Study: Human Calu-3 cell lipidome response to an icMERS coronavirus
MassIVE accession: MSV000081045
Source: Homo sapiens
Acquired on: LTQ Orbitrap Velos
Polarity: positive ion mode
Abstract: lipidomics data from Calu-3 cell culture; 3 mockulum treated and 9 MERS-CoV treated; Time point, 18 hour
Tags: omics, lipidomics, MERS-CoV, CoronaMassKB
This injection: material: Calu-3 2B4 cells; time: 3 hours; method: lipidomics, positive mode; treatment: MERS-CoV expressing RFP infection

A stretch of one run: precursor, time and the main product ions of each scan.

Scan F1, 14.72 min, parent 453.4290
128.9529: 40.68, 214.9361: 17.11, 255.9889: 16.96, 259.0633: 23.10, 264.1147: 17.02, 279.2619: 18.07,
312.2604: 100.00, 320.2601: 24.30, 340.7423: 16.59, 371.1594: 25.85, 393.2897: 19.59, 412.1251: 19.26

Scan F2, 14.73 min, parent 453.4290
192.1897: 3.67, 210.1365: 4.61, 226.1537: 52.00, 227.1655: 100.00, 228.1608: 60.25, 311.2355: 3.17,
312.2673: 14.58, 365.2923: 3.49, 371.2562: 4.28, 393.3175: 5.17, 395.1493: 8.13, 409.0737: 2.21,
435.3241: 19.56, 436.3870: 8.51

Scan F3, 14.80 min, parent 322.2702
305.2477: 0.64, 322.2697: 100.00

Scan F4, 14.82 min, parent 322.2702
198.0969: 8.67, 207.1718: 4.62, 224.2267: 10.49, 262.1856: 4.03, 263.1394: 3.73, 264.1889: 6.41,
280.2404: 7.01, 286.2754: 6.41, 287.3227: 11.56, 290.1746: 3.67, 294.2381: 3.75, 304.1974: 89.00,
305.2288: 100.00, 306.2898: 5.03

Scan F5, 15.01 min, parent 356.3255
103.0747: 2.41, 121.0640: 7.15, 133.0854: 4.59, 139.0744: 2.37, 165.0904: 11.80, 227.1272: 41.38,
267.9976: 2.37, 271.1831: 9.28, 286.0076: 2.63, 320.2549: 100.00

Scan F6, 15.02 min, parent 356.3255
103.0917: 2.04, 227.0080: 99.71, 268.1622: 2.54, 271.1307: 7.12, 282.2887: 2.32, 296.2482: 4.06,
300.1567: 2.23, 312.1444: 2.03, 318.3539: 4.19, 320.2379: 100.00, 321.1896: 5.19, 338.1478: 19.31,
339.1735: 53.47, 340.1667: 3.28

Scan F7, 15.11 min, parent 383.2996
149.0591: 75.38, 157.8970: 100.00, 158.9030: 48.00, 181.0832: 17.46, 191.1063: 37.72, 205.1221: 20.51,
247.2395: 18.25, 251.1964: 31.11, 267.1954: 36.06, 295.0532: 20.60, 309.2377: 42.40, 327.0770: 40.49,
330.7014: 18.14, 359.1758: 19.97

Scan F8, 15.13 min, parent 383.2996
149.0819: 10.10, 251.2506: 26.05, 261.1222: 35.23, 271.1847: 18.46, 295.2998: 11.46, 309.2933: 27.39,
320.1413: 10.88, 323.2162: 38.13, 324.3336: 17.92, 325.1648: 10.55, 327.2169: 16.30, 347.3126: 12.15,
365.3011: 100.00, 366.3014: 23.35

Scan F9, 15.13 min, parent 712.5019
263.0458: 2.99, 319.1083: 26.98, 375.1707: 100.00, 431.2328: 12.11

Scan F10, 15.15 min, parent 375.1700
255.2310: 9.07, 256.2345: 2.22, 263.0459: 26.25, 319.1082: 100.00, 375.1706: 97.17

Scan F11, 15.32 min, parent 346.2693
206.1357: 25.26, 207.1237: 13.77, 220.1665: 100.00, 221.1929: 74.66, 234.1965: 17.45, 235.1753: 12.84,
248.2040: 15.37, 259.1558: 14.07, 273.1683: 20.75, 286.2704: 22.10, 288.2826: 12.93, 300.2787: 81.36,
328.2836: 78.28, 329.2672: 65.26

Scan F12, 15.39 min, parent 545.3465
183.9822: 100.00, 184.9684: 21.53, 266.1332: 4.48, 284.2292: 2.96, 318.2610: 2.44, 363.2602: 3.43,
460.0293: 6.46, 485.3629: 2.72, 486.4001: 2.81, 487.2834: 2.60, 510.3695: 3.15, 526.3867: 24.98,
527.3509: 82.28, 528.4160: 5.00

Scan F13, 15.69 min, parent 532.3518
319.1082: 15.05, 375.1707: 100.00, 431.2329: 27.36, 487.2957: 3.66, 532.3490: 6.02

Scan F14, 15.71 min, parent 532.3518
431.2939: 24.69, 487.3166: 100.00, 487.9482: 2.86

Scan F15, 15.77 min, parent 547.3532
207.9809: 7.07, 425.3132: 2.52, 460.4373: 3.18, 486.5675: 2.56, 487.3475: 13.57, 488.4276: 2.70,
505.2491: 25.10, 529.3360: 11.13, 530.4152: 100.00

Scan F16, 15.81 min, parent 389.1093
255.2088: 14.50, 261.1713: 8.80, 269.2411: 10.46, 277.2124: 8.62, 304.0907: 9.33, 315.3010: 9.00,
326.0726: 7.81, 329.1623: 19.26, 331.0578: 7.69, 333.3214: 14.39, 343.3614: 15.09, 353.2793: 11.22,
371.2647: 100.00, 372.2297: 47.68

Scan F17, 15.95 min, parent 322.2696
149.1089: 1.83, 180.1209: 2.02, 193.1566: 2.84, 198.1563: 6.68, 205.1790: 2.17, 238.2352: 4.32,
265.0500: 2.75, 266.0742: 3.77, 287.2445: 6.36, 292.1257: 2.64, 303.3189: 6.23, 304.2372: 30.78,
305.2095: 41.81, 322.2680: 100.00

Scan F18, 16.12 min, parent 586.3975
431.3402: 15.69, 467.6519: 4.76, 487.2841: 100.00, 488.4640: 4.58, 525.2427: 6.82, 526.3471: 82.03,
527.3006: 10.71, 528.3670: 4.52, 530.2923: 8.64, 544.3818: 6.35, 545.2585: 19.14, 550.3200: 4.92,
568.3500: 24.18, 569.5208: 20.59

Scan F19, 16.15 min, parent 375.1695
263.0461: 46.12, 319.1085: 100.00, 375.1711: 59.42

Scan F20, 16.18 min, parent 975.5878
263.0026: 7.21, 264.0285: 2.67, 319.1159: 11.51, 320.1146: 8.84, 321.2025: 3.31, 375.1960: 50.78,
376.1998: 56.10, 377.1855: 18.66, 431.2597: 35.94, 432.2618: 46.73, 433.2546: 20.70, 487.3322: 62.55,
488.3651: 100.00, 489.3458: 57.08

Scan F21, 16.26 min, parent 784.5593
184.0720: 22.95, 207.9969: 36.33, 243.0772: 34.40, 245.2252: 22.55, 263.2357: 50.83, 280.2621: 23.56,
299.1396: 45.90, 337.1189: 100.00, 375.1713: 78.27, 431.2335: 26.37, 549.3680: 25.81, 566.3950: 20.69,
599.3488: 25.54, 655.4115: 18.85

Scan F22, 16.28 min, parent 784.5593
245.2636: 4.04, 263.2486: 4.10, 280.2478: 6.10, 281.2078: 5.86, 298.2426: 100.00, 299.2876: 2.87,
431.2850: 2.67, 487.3701: 16.60, 728.5956: 33.13, 765.7969: 6.85, 766.6597: 40.09, 767.6806: 2.16

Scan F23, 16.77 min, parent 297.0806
219.2222: 5.49, 225.1999: 2.40, 237.2186: 2.29, 261.3169: 5.98, 262.3297: 2.03, 279.2274: 26.98,
280.3102: 11.15, 281.0626: 100.00

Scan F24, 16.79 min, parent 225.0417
109.0977: 6.98, 123.0984: 9.67, 126.0788: 5.06, 147.1000: 6.49, 151.1284: 9.92, 179.1323: 14.93,
182.1011: 9.81, 183.1420: 8.32, 189.1431: 7.79, 206.1520: 7.08, 207.1001: 84.28, 208.0823: 14.53,
208.9294: 100.00, 211.0258: 17.85

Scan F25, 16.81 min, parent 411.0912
217.0502: 15.44, 327.1501: 3.81, 339.3808: 8.19, 351.2982: 15.04, 354.2726: 100.00, 355.3717: 37.51,
365.3907: 4.98, 367.2491: 5.56, 392.3307: 29.51, 393.3230: 50.04, 394.3620: 24.62, 395.3605: 43.75,
396.4356: 16.98, 402.7604: 7.28

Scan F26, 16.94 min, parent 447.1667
141.0464: 19.91, 176.9875: 6.54, 215.1284: 11.80, 223.0280: 14.77, 259.0091: 17.54, 271.2230: 16.42,
279.1865: 21.11, 289.1419: 15.08, 307.3045: 8.21, 335.1550: 100.00, 391.1664: 95.61, 429.4248: 11.84,
430.5121: 8.89, 431.2202: 9.23

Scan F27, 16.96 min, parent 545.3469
184.1228: 11.30, 207.9732: 8.87, 318.2549: 6.82, 351.3327: 4.77, 385.1532: 5.21, 441.3290: 18.96,
459.4200: 21.55, 461.2180: 6.85, 485.2485: 100.00, 487.2896: 6.48, 509.2402: 9.84, 510.3017: 7.76,
527.3932: 46.14, 528.4806: 17.90

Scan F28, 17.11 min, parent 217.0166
121.0279: 40.28, 123.0879: 15.99, 133.0773: 51.71, 135.0579: 54.54, 147.1149: 79.93, 149.0484: 17.11,
154.9956: 39.58, 157.0593: 74.32, 161.0557: 100.00, 173.0002: 28.12, 175.1290: 53.37, 175.9400: 22.03,
189.2123: 30.59, 199.1015: 34.91

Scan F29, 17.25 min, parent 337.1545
109.0757: 4.50, 137.0093: 8.90, 189.1552: 5.96, 193.1412: 7.04, 249.2159: 6.44, 263.2631: 7.23,
277.2724: 12.35, 279.2943: 7.36, 281.1682: 6.79, 291.2757: 8.52, 295.1978: 8.03, 301.3159: 18.44,
319.2983: 100.00, 320.3265: 9.44

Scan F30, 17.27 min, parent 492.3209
195.0362: 3.30, 380.3773: 4.89, 392.9815: 13.55, 416.0019: 2.80, 419.4071: 3.78, 432.3802: 8.81,
435.3496: 4.47, 436.3258: 4.68, 447.3950: 14.21, 457.6589: 3.21, 474.5142: 23.54, 475.3619: 100.00,
476.1371: 5.08, 484.0231: 12.90

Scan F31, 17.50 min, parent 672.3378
588.2563: 8.73, 611.6740: 9.01, 612.4703: 8.50, 613.2742: 7.26, 614.6512: 20.19, 617.3334: 95.21,
625.6416: 11.03, 628.0282: 10.88, 636.7454: 9.70, 637.4394: 11.06, 641.5948: 10.89, 654.3592: 39.84,
655.6107: 100.00, 663.6001: 9.20

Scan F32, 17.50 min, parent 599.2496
175.0148: 3.06, 181.0259: 4.95, 184.0728: 17.63, 185.0767: 2.88, 227.0453: 3.93, 231.0774: 2.07,
257.0565: 3.18, 283.1084: 10.49, 313.1190: 50.15, 369.1815: 20.64, 487.1261: 16.22, 543.1890: 100.00,
599.2515: 32.25

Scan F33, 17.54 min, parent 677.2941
334.2803: 4.84, 409.2553: 6.77, 410.1513: 3.62, 471.2506: 27.82, 564.8459: 4.02, 592.3240: 12.96,
593.3111: 3.63, 617.4098: 4.56, 619.5969: 4.48, 621.3045: 100.00, 622.2996: 41.73, 658.5932: 4.21,
659.6141: 16.70, 660.5203: 5.74

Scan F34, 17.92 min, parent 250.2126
107.0420: 20.81, 111.0741: 9.11, 124.0491: 7.68, 149.0825: 16.17, 162.1504: 11.72, 165.0561: 10.91,
166.0905: 8.99, 177.1509: 12.38, 192.1026: 15.76, 194.1964: 7.68, 208.0760: 17.11, 214.9105: 14.44,
232.1070: 92.82, 233.1360: 100.00

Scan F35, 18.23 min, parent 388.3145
153.0418: 2.60, 249.2616: 2.72, 265.1993: 3.19, 269.3083: 38.38, 328.2804: 14.39, 329.2293: 3.53,
330.2428: 4.19, 332.2005: 6.26, 342.3766: 4.85, 343.3568: 4.34, 345.0651: 3.15, 370.3269: 37.60,
371.3279: 100.00, 379.3644: 2.81

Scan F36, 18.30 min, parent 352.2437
164.1873: 12.96, 165.1966: 37.74, 192.1417: 14.86, 193.0695: 33.57, 194.1042: 87.99, 210.0117: 38.13,
278.2279: 10.67, 292.2628: 31.86, 293.2187: 8.44, 306.3306: 48.00, 316.3176: 33.74, 334.3337: 100.00,
335.2892: 81.74, 350.3509: 26.81

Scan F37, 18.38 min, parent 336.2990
147.0993: 14.37, 186.0465: 13.89, 252.1198: 13.96, 263.2018: 13.94, 273.2026: 33.67, 276.0577: 31.01,
277.0505: 15.48, 280.0247: 42.00, 291.2521: 27.43, 294.2856: 31.98, 301.2128: 15.20, 308.2059: 12.96,
318.3178: 100.00, 319.3308: 76.62

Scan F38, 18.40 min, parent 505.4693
244.1307: 15.94, 261.2576: 21.25, 262.2073: 18.68, 278.1924: 77.49, 279.2107: 94.78, 364.2852: 17.27,
365.3018: 100.00, 392.7683: 17.64, 393.3729: 23.86, 421.2847: 15.19, 422.1497: 22.50, 448.3904: 18.66,
488.2326: 60.55, 489.3430: 99.02

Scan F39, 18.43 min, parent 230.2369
74.0519: 17.11, 88.0176: 100.00, 89.0485: 46.22, 100.0240: 9.24, 102.0098: 78.83, 103.0746: 62.24,
116.0419: 29.10, 117.0676: 29.91, 130.0590: 14.78, 131.0905: 12.93, 145.0706: 18.59, 158.1588: 11.61,
159.1346: 15.79, 173.1779: 11.46

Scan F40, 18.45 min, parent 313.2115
155.0483: 8.01, 215.1554: 8.91, 235.0957: 7.68, 239.1754: 10.19, 253.2906: 11.36, 257.2650: 9.76,
267.2541: 7.18, 271.2348: 12.29, 277.1162: 19.38, 278.2865: 8.23, 284.2539: 39.75, 285.2786: 35.38,
295.1290: 100.00, 296.2874: 23.30

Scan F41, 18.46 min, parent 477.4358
92.0295: 4.99, 126.9728: 5.00, 147.1173: 4.77, 250.2134: 100.00, 284.2164: 4.88, 298.2657: 5.89,
341.3109: 4.60, 441.9148: 6.68

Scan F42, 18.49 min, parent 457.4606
228.2271: 54.93, 229.2071: 100.00, 230.2122: 55.81

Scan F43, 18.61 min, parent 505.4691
177.1588: 7.34, 228.2468: 5.43, 243.1515: 17.82, 261.0581: 36.94, 278.1725: 100.00, 363.3072: 5.13,
364.2522: 41.33, 424.1708: 5.88, 445.2983: 9.86, 447.4230: 7.30, 449.2416: 5.74, 469.4277: 5.72,
487.3745: 48.61, 488.3356: 71.00

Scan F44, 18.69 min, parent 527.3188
134.9663: 6.16, 191.0486: 54.93, 300.2466: 4.99, 342.2634: 9.56, 398.1668: 43.55, 441.9693: 3.97,
454.2562: 40.45, 455.4090: 4.00, 467.3874: 6.03, 469.4212: 5.19, 484.3381: 6.88, 509.3849: 51.46,
510.3186: 100.00, 518.6054: 5.36

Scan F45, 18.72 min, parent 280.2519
123.0304: 2.19, 124.0394: 2.13, 151.0409: 2.20, 164.0669: 3.75, 165.0600: 2.78, 178.0634: 2.70,
179.0639: 2.92, 184.1703: 2.18, 224.1037: 2.66, 243.2742: 3.21, 244.1688: 10.68, 245.1617: 37.99,
262.2024: 29.25, 263.1936: 100.00

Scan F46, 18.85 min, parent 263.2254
95.0853: 1.48, 107.0853: 1.50, 121.1002: 1.62, 122.1038: 1.69, 135.1160: 2.17, 136.1201: 3.30,
149.0946: 1.46, 150.1357: 1.71, 151.0747: 3.44, 165.0934: 1.60, 177.1261: 1.45, 244.2127: 2.79,
245.2163: 2.28, 263.2263: 100.00

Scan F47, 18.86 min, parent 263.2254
135.0334: 12.95, 136.0132: 11.96, 137.0106: 6.57, 149.0786: 11.44, 150.0514: 12.56, 151.0124: 9.78,
163.1182: 8.89, 164.0814: 9.29, 165.1570: 7.38, 175.1018: 7.42, 189.1767: 5.79, 243.2375: 7.42,
244.1908: 45.75, 245.1824: 100.00

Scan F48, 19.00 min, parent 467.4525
104.0557: 3.16, 228.2248: 68.88, 240.2086: 100.00, 353.1956: 25.43, 353.9969: 16.66, 362.2224: 3.85,
393.4398: 2.82, 407.3119: 8.06, 409.4288: 3.52, 431.3557: 5.63, 449.3629: 25.69, 450.4702: 10.32,
451.5233: 6.56, 458.9851: 5.69

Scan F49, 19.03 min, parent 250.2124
80.9522: 23.21, 121.0209: 12.05, 123.0122: 11.85, 128.0043: 16.98, 136.0064: 31.91, 137.1357: 13.54,
151.0909: 15.33, 162.1844: 24.63, 180.2190: 17.16, 190.0764: 14.04, 191.1840: 21.86, 193.1071: 8.86,
208.1717: 16.43, 232.2071: 100.00

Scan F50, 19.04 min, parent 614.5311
140.0403: 4.04, 363.2960: 2.98, 460.4641: 12.45, 475.4519: 29.22, 501.5183: 9.87, 502.4543: 100.00,
542.5485: 2.10, 599.5406: 2.76

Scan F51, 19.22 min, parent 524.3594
124.9400: 2.12, 184.0150: 100.00, 185.0165: 32.81, 186.0216: 25.76, 274.2593: 3.31, 339.3983: 4.30,
464.3880: 2.71, 504.5247: 3.30, 506.4040: 96.88, 507.4430: 3.08

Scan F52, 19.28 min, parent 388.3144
111.9213: 34.62, 129.9317: 11.49, 133.0854: 13.85, 133.8342: 4.91, 164.0277: 5.04, 202.8933: 5.37,
253.7758: 7.20, 267.2688: 6.22, 285.9784: 5.07, 300.2292: 34.62, 331.1196: 6.48, 334.7339: 6.60,
386.1982: 5.27, 388.3178: 100.00

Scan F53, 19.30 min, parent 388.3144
217.1409: 4.28, 229.1884: 3.42, 230.2427: 3.78, 245.2707: 4.05, 254.2404: 4.02, 273.2018: 8.06,
300.3621: 3.55, 304.1642: 3.16, 328.2768: 13.00, 353.2884: 3.51, 360.3749: 4.83, 370.3652: 32.06,
371.3508: 100.00, 374.4253: 6.38

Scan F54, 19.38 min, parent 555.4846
243.1232: 9.38, 261.2211: 23.83, 278.1715: 86.28, 327.1151: 12.37, 495.2881: 4.98, 496.3769: 3.08,
497.2955: 100.00, 498.3329: 5.08, 499.3115: 2.59, 519.4069: 3.00, 537.3376: 15.81, 538.3638: 13.78,
539.3648: 2.89, 546.9083: 10.03

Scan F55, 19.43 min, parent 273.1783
135.0627: 12.45, 149.1224: 9.95, 175.0945: 9.74, 189.2375: 11.88, 191.1439: 8.67, 199.2075: 14.29,
203.2079: 9.72, 213.2262: 15.09, 215.2624: 11.64, 217.1666: 17.94, 229.2919: 8.80, 245.2687: 17.58,
255.2237: 100.00, 256.1761: 10.17

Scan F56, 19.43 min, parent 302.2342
92.9612: 4.51, 121.9420: 4.09, 124.9481: 4.22, 128.8466: 4.00, 144.8908: 4.34, 276.0526: 4.10,
285.2231: 4.43, 290.0734: 4.23, 302.2367: 100.00

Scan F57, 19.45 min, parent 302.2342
149.0779: 2.41, 161.1086: 2.39, 201.1204: 6.26, 206.1313: 3.13, 217.0666: 2.51, 218.0327: 7.82,
243.2437: 2.68, 257.2549: 2.32, 267.2209: 17.87, 274.2807: 2.45, 284.1891: 21.03, 285.1817: 100.00

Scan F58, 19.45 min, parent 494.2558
104.1065: 100.00, 106.1437: 7.25, 184.0725: 35.57, 266.0027: 15.60, 267.1623: 24.39, 285.1782: 6.41,
303.8663: 6.21, 312.1830: 6.16, 356.8250: 6.52, 366.1082: 6.43, 375.2725: 6.54, 419.0307: 6.84,
435.1754: 24.68, 483.3894: 6.12

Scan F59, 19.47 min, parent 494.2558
104.1305: 7.02, 184.0769: 7.67, 216.9057: 12.01, 229.1493: 8.97, 267.1178: 22.57, 300.2278: 49.95,
409.2917: 7.93, 434.2376: 18.07, 435.2089: 24.98, 450.3268: 11.36, 459.4672: 7.24, 475.7615: 11.36,
476.4230: 100.00, 477.4126: 40.48

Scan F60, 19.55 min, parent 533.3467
392.2457: 26.99, 413.2216: 14.41, 431.1693: 14.40, 433.1382: 13.46, 450.9449: 15.20, 471.1695: 17.97,
473.2883: 38.24, 474.3389: 24.94, 487.0945: 35.22, 488.4224: 18.11, 515.3154: 100.00, 516.4117: 44.07,
524.7225: 35.78, 525.3508: 14.26

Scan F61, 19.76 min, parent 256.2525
127.9962: 2.81, 136.1380: 2.72, 142.1476: 2.67, 150.0792: 5.00, 157.0729: 3.61, 164.0820: 3.76,
171.0925: 2.89, 185.1341: 3.24, 219.1443: 5.33, 220.1674: 59.62, 221.1766: 22.41, 237.2296: 4.78,
238.1881: 100.00, 239.1742: 46.80

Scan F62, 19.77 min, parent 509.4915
127.1109: 46.94, 178.8346: 45.93, 184.0727: 54.82, 185.1679: 48.85, 220.2133: 57.94, 255.2508: 100.00,
256.2567: 64.50, 291.1623: 46.72, 321.0287: 49.07, 389.3121: 53.39, 400.0251: 45.85, 442.9465: 55.33,
480.5526: 45.88, 507.3930: 44.31

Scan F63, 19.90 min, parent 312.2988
151.1399: 6.81, 152.1638: 7.40, 186.0418: 4.31, 192.1302: 5.35, 245.2247: 7.84, 252.2334: 4.88,
253.2512: 4.35, 263.1595: 14.36, 270.2227: 10.81, 276.2268: 15.83, 277.1709: 5.46, 284.2788: 100.00,
294.2560: 55.32, 295.2954: 19.35

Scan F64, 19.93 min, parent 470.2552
111.9956: 11.16, 127.1644: 10.86, 217.0172: 100.00, 261.8070: 10.18, 367.7887: 14.23, 447.9589: 12.81

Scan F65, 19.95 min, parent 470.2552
216.9359: 100.00, 276.1815: 8.02, 277.2362: 2.22, 392.0624: 2.08, 407.3831: 2.39, 410.3475: 2.89,
452.3369: 12.68, 453.3428: 9.77

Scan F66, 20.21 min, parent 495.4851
104.1065: 41.43, 184.0728: 100.00, 242.2471: 9.02, 242.9440: 25.88, 243.2506: 7.84, 255.2498: 2.03,
313.2726: 3.63, 478.3271: 8.72

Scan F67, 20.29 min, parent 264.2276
109.1292: 12.37, 135.0789: 25.88, 149.0550: 20.85, 151.1444: 17.46, 163.1457: 10.55, 165.1458: 9.66,
175.1866: 21.52, 180.1520: 17.09, 188.9640: 11.40, 194.2213: 13.23, 208.1722: 9.09, 245.1966: 100.00,
246.2209: 60.21, 247.2025: 10.28

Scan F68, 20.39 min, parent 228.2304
88.1067: 36.82, 101.9780: 56.98, 116.0678: 38.13, 128.0860: 37.60, 129.1619: 11.93, 144.1348: 19.86,
167.9840: 18.57, 169.8083: 29.20, 172.2017: 14.26, 175.1041: 26.15, 192.2105: 59.23, 193.1331: 43.29,
210.1193: 90.67, 211.1157: 100.00

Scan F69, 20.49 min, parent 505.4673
112.9493: 12.83, 128.9528: 39.46, 184.0728: 100.00, 196.7887: 10.13, 198.9744: 34.95, 220.9548: 22.28,
264.2267: 28.82, 295.9108: 12.42, 403.2081: 17.43, 432.2363: 15.59, 446.2728: 18.07

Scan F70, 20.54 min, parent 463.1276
193.0782: 12.16, 255.2425: 8.71, 305.2097: 6.51, 318.2643: 8.32, 333.2394: 7.18, 375.3593: 6.84,
378.0056: 6.31, 400.7907: 7.36, 403.4234: 28.08, 405.4818: 7.38, 420.4205: 11.91, 427.4125: 12.76,
445.4285: 100.00, 446.2682: 35.93

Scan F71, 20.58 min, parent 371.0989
116.9674: 40.60, 118.9830: 2.89, 149.0445: 5.57, 195.0354: 100.00, 266.9981: 54.44, 268.9493: 6.71,
281.0501: 14.20, 285.0085: 56.49, 286.2099: 3.79, 287.1626: 4.10, 299.0603: 6.10, 310.9959: 3.03,
315.1577: 10.37, 355.0680: 14.55

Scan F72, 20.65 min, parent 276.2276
107.0672: 9.70, 149.1576: 5.27, 163.0736: 6.73, 175.1662: 6.68, 185.1926: 5.31, 192.1564: 10.87,
195.0078: 7.78, 216.0093: 15.81, 218.9972: 5.24, 220.1704: 7.18, 241.0338: 8.10, 258.2032: 16.67,
259.1705: 28.69, 276.2249: 100.00

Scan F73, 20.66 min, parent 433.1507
159.0683: 2.99, 215.0815: 10.30, 222.9893: 7.16, 244.9176: 9.38, 271.1745: 8.98, 279.0687: 29.91,
321.0107: 27.61, 335.1491: 73.19, 377.0915: 100.00

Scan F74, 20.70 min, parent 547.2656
164.8423: 6.18, 220.9795: 11.22, 292.2230: 9.87, 293.1735: 10.44, 306.2945: 6.22, 441.2791: 7.92,
487.3965: 17.22, 489.3126: 28.10, 490.2179: 19.15, 491.2024: 100.00, 503.2753: 6.67, 528.4263: 17.02,
529.4788: 63.96, 530.4064: 44.38

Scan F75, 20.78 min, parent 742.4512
377.1013: 31.94, 488.3727: 41.10, 501.2828: 26.91, 502.4018: 57.37, 602.5445: 27.04, 657.3292: 43.52,
658.3051: 45.05, 680.9383: 33.76, 682.2560: 55.46, 683.6296: 88.00, 706.2947: 27.66, 724.0366: 71.92,
724.7055: 100.00, 725.4815: 41.67

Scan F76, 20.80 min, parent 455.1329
213.1093: 16.18, 265.1583: 7.16, 311.2136: 7.20, 375.2490: 6.92, 381.1760: 9.49, 395.3486: 15.15,
397.3947: 13.99, 409.4402: 8.19, 419.3259: 9.67, 436.3678: 11.67, 437.3123: 44.76, 438.3359: 11.03,
446.7666: 100.00, 447.4575: 11.77

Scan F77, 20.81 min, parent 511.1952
104.1065: 3.77, 184.0728: 12.79, 255.2312: 3.55, 256.2347: 2.70, 455.1345: 100.00, 511.1966: 22.53

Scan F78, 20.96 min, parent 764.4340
276.2173: 15.97, 455.1823: 27.44, 509.8763: 2.33, 511.2333: 100.00, 579.7159: 2.60

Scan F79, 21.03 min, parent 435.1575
124.9994: 5.42, 147.1164: 2.74, 148.1198: 2.83, 184.0728: 5.67, 244.9967: 9.30, 246.0001: 4.37,
247.0010: 2.90, 280.1167: 2.47, 321.0280: 2.41, 322.0309: 3.98, 377.0901: 2.28, 378.0935: 11.01,
379.0956: 5.48, 435.1575: 100.00

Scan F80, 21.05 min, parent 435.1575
216.1082: 12.28, 244.9737: 12.01, 279.0521: 15.37, 280.0567: 27.26, 281.0711: 13.28, 321.0126: 18.60,
322.0730: 25.35, 323.0177: 24.65, 335.2560: 16.83, 337.0987: 49.73, 377.1363: 25.75, 378.0842: 100.00,
379.0784: 87.35, 417.3031: 25.14

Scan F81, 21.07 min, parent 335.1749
137.1426: 8.72, 151.1191: 6.07, 195.1124: 5.94, 205.0808: 6.09, 213.1740: 6.30, 223.0093: 15.86,
243.1435: 49.73, 251.2321: 7.63, 271.2780: 30.10, 277.1639: 17.13, 279.0959: 100.00, 281.1411: 7.26,
299.3007: 6.37, 317.3014: 52.93

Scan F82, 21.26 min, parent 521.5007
242.2234: 15.22, 245.2072: 6.34, 263.1953: 13.50, 280.2447: 100.00, 503.4161: 4.88, 504.3124: 3.51

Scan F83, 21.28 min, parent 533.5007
245.2097: 8.58, 254.2418: 47.92, 263.2160: 13.88, 280.2611: 100.00, 281.1130: 2.17, 473.5233: 2.39,
474.5584: 4.05, 515.4096: 5.91, 516.6185: 3.07, 524.9201: 2.85

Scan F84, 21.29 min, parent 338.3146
160.0058: 28.19, 164.8821: 17.67, 172.0062: 100.00, 186.0208: 78.19, 198.8954: 16.24, 200.0363: 34.06,
212.0363: 57.12, 212.1068: 16.59, 226.0532: 49.35, 240.0690: 27.03, 282.2120: 40.94, 303.3064: 24.10,
320.1863: 23.59

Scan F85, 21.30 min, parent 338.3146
198.0792: 8.43, 212.0454: 26.71, 226.1055: 28.64, 240.1450: 20.89, 242.1290: 10.80, 249.1625: 9.05,
254.1983: 17.69, 268.2098: 10.35, 278.3033: 10.98, 282.2572: 34.45, 296.0996: 18.40, 310.3195: 14.86,
320.3870: 100.00, 321.3045: 41.48

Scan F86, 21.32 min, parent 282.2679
166.1211: 2.36, 222.2181: 5.39, 245.2643: 2.13, 246.2376: 48.51, 247.2275: 6.43, 264.2546: 100.00,
265.2310: 14.88

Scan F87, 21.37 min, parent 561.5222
245.1875: 3.89, 246.1600: 9.98, 247.1537: 4.37, 263.1698: 11.45, 264.2181: 16.65, 265.2159: 8.25,
280.2279: 53.03, 281.2367: 100.00, 282.2169: 55.71

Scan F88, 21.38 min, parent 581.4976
184.0741: 43.67, 302.2876: 39.51, 349.3753: 28.39, 440.7646: 26.36, 441.4950: 86.93, 461.3144: 22.26,
484.2588: 31.25, 507.4340: 25.92, 519.8212: 23.76, 521.3678: 75.69, 545.5433: 30.07, 563.4538: 100.00,
564.4023: 84.95, 565.2820: 30.62

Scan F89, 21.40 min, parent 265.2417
222.9761: 5.98, 246.2293: 5.67, 265.2430: 100.00

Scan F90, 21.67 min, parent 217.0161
57.0771: 8.14, 105.0411: 8.42, 117.0917: 3.04, 119.0390: 49.24, 131.0649: 3.36, 133.0430: 100.00,
145.1114: 2.85, 147.0787: 90.67, 155.0699: 3.23, 157.0592: 5.29, 161.0946: 48.17, 173.0306: 6.40,
175.1107: 30.83, 199.1295: 5.62

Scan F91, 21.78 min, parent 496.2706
104.0341: 6.61, 183.9794: 26.59, 216.9573: 59.47, 283.2537: 2.76, 302.2307: 68.16, 356.2809: 2.95,
422.1525: 2.53, 435.2759: 3.99, 436.3535: 4.44, 438.4474: 4.20, 440.3152: 5.69, 478.3241: 100.00,
479.3547: 25.68, 487.9245: 5.26
